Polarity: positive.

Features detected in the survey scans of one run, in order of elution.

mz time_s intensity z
217.112 977 2.1e1 -
678.697 977 2.7e1 -
690.696 977 2.6e1 -
523.500 977 2.5e1 -
535.509 977 2.2e1 -
648.637 978 4.6e1 -
607.596 978 3.9e1 -
638.661 978 3.9e1 -
534.506 978 3.0e1 -
780.571 978 2.5e1 -
670.625 978 2.4e1 1
652.690 978 2.1e1 -
760.587 978 2.0e1 -
559.494 978 1.8e1 -
511.490 978 1.8e1 -
655.602 978 1.5e1 -
146.985 978 4.2e1 -
554.564 978 4.1e1 -
548.526 978 3.8e1 -
658.633 978 3.0e1 1
560.524 978 2.9e1 -
520.494 978 2.4e1 -
494.468 978 2.3e1 -
145.961 978 2.2e1 -
489.350 978 2.0e1 -
443.350 978 1.8e1 -
170.107 978 1.3e1 -
250.189 978 1.3e1 -
554.572 979 4.7e1 -
536.524 979 4.4e1 -
593.573 979 3.6e1 -
577.557 979 3.5e1 -
579.562 979 3.3e1 -
336.330 979 2.8e1 -
141.989 979 2.6e1 -
339.355 979 2.0e1 -
507.467 979 1.9e1 -
706.726 979 1.8e1 -
663.467 979 1.7e1 -
112.089 979 1.7e1 -
454.394 979 1.7e1 -
556.468 979 1.5e1 -
590.562 979 4.7e1 -
630.602 979 4.4e1 -
782.583 979 3.2e1 -
532.480 979 2.8e1 -
505.444 979 1.7e1 -
569.598 980 3.1e1 -
574.537 980 3.1e1 -
665.659 980 2.8e1 -
399.323 980 2.4e1 -
556.594 980 2.1e1 -
651.670 980 2.0e1 -
705.520 980 1.4e1 -
726.705 980 1.4e1 -
634.640 980 3.9e1 -
575.528 980 2.9e1 -
485.383 980 2.8e1 -
546.496 980 2.6e1 -
642.602 980 2.4e1 -
521.488 980 2.3e1 -
136.025 980 1.7e1 -
526.544 981 3.8e1 -
547.507 981 2.2e1 -
105.961 981 1.3e1 -
479.442 981 1.1e1 -
524.519 981 4.1e1 -
660.645 981 3.6e1 -
143.963 981 2.7e1 -
549.526 981 2.6e1 -
415.308 981 1.8e1 -
250.181 981 1.7e1 -
522.500 982 3.5e1 -
579.572 982 2.8e1 -
555.579 982 2.1e1 -
698.642 982 2.1e1 -
764.522 982 1.6e1 -
590.574 982 4.7e1 -
678.688 982 3.9e1 -
586.530 982 3.1e1 -
563.528 982 3.1e1 -
445.324 982 3.0e1 -
612.557 982 2.3e1 -
527.540 982 1.6e1 -
542.579 982 1.5e1 -
407.328 982 1.4e1 -
486.519 982 1.4e1 -
147.939 982 1.0e1 -
603.560 983 2.8e1 -
561.521 983 2.7e1 -
558.505 983 2.2e1 -
424.376 983 1.5e1 -
715.206 983 1.5e1 -
540.558 983 3.4e1 -
664.672 983 3.3e1 -
273.172 983 1.8e1 -
532.491 983 1.7e1 -
634.630 984 4.6e1 -
730.514 984 2.4e1 -
572.536 984 1.7e1 -
